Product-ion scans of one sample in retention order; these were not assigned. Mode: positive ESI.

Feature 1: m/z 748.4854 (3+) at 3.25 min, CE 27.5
[163.211, 4] [168.427, 3] [177.112, 18] [189.218, 4] [241.333, 4] [283.264, 5] [309.280, 100] [310.283, 32] [817.338, 6] [1081.375, 7] [1094.836, 6] [1596.724, 7] [1969.136, 7] [2070.314, 7]

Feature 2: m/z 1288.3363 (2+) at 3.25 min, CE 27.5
[193.546, 13] [323.854, 18] [459.253, 75] [460.255, 21] [485.266, 62] [518.321, 100] [519.332, 40] [529.966, 19] [534.382, 21] [544.340, 73] [637.779, 21] [1197.601, 21] [1253.328, 23] [1462.124, 24]

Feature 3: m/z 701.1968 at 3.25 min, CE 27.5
[87.044, 35] [89.060, 100] [91.948, 75] [91.954, 70] [95.087, 32] [126.153, 29] [133.086, 34] [268.207, 30] [309.281, 38]

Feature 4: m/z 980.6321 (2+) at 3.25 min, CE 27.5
[149.276, 9] [169.997, 9] [235.537, 11] [290.648, 12] [309.280, 100] [377.601, 13] [1451.204, 17] [1478.086, 17]

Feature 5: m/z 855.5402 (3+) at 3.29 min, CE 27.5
[177.112, 13] [239.149, 4] [283.176, 7] [287.149, 5] [309.279, 100] [310.284, 13] [311.285, 4] [327.203, 4] [344.494, 4] [1173.512, 4] [1533.789, 5] [2018.363, 6]

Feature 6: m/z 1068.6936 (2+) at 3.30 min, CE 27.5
[184.074, 37] [309.281, 37] [459.247, 13] [485.267, 74] [486.269, 100] [487.270, 81] [488.277, 35] [522.354, 14] [523.362, 18] [535.832, 10] [544.338, 51] [545.341, 61] [546.347, 85] [547.352, 47]

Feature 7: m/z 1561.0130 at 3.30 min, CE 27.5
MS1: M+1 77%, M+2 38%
[192.622, 13] [270.292, 15] [437.126, 15] [459.251, 34] [485.267, 94] [510.705, 17] [518.325, 52] [540.297, 16] [544.339, 100] [580.377, 17] [593.756, 19] [746.223, 19] [886.195, 19] [978.140, 17]

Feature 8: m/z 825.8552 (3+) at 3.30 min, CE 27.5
[175.096, 4] [177.113, 16] [243.123, 4] [283.175, 7] [307.264, 6] [309.279, 100] [310.283, 12] [327.202, 6] [371.229, 5] [375.203, 4] [419.229, 5] [940.373, 4] [1505.317, 4] [1670.715, 4]

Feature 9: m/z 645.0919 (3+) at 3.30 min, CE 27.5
[133.086, 58] [168.473, 6] [177.112, 21] [186.255, 6] [280.435, 8] [283.264, 42] [309.280, 100] [310.282, 13] [335.306, 8] [422.772, 8] [505.681, 11] [1903.016, 12]

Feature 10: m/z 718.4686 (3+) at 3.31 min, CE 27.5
[177.113, 17] [221.139, 4] [239.149, 3] [283.263, 4] [309.279, 100] [310.283, 21] [327.200, 3]

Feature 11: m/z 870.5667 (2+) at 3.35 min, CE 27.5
[131.070, 5] [133.086, 67] [137.060, 4] [155.070, 4] [177.113, 23] [221.140, 4] [283.178, 5] [309.280, 100] [309.314, 4] [310.284, 8] [327.205, 4] [419.229, 5] [463.255, 4] [795.915, 4]

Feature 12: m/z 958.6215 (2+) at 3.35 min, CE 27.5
[133.087, 49] [177.112, 13] [201.117, 4] [226.377, 4] [238.046, 4] [248.357, 4] [283.176, 5] [309.280, 100] [358.243, 4] [375.204, 5] [419.236, 7] [754.379, 5] [834.571, 5] [1284.563, 7]

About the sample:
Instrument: Thermo Q Exactive Orbitrap
Sample: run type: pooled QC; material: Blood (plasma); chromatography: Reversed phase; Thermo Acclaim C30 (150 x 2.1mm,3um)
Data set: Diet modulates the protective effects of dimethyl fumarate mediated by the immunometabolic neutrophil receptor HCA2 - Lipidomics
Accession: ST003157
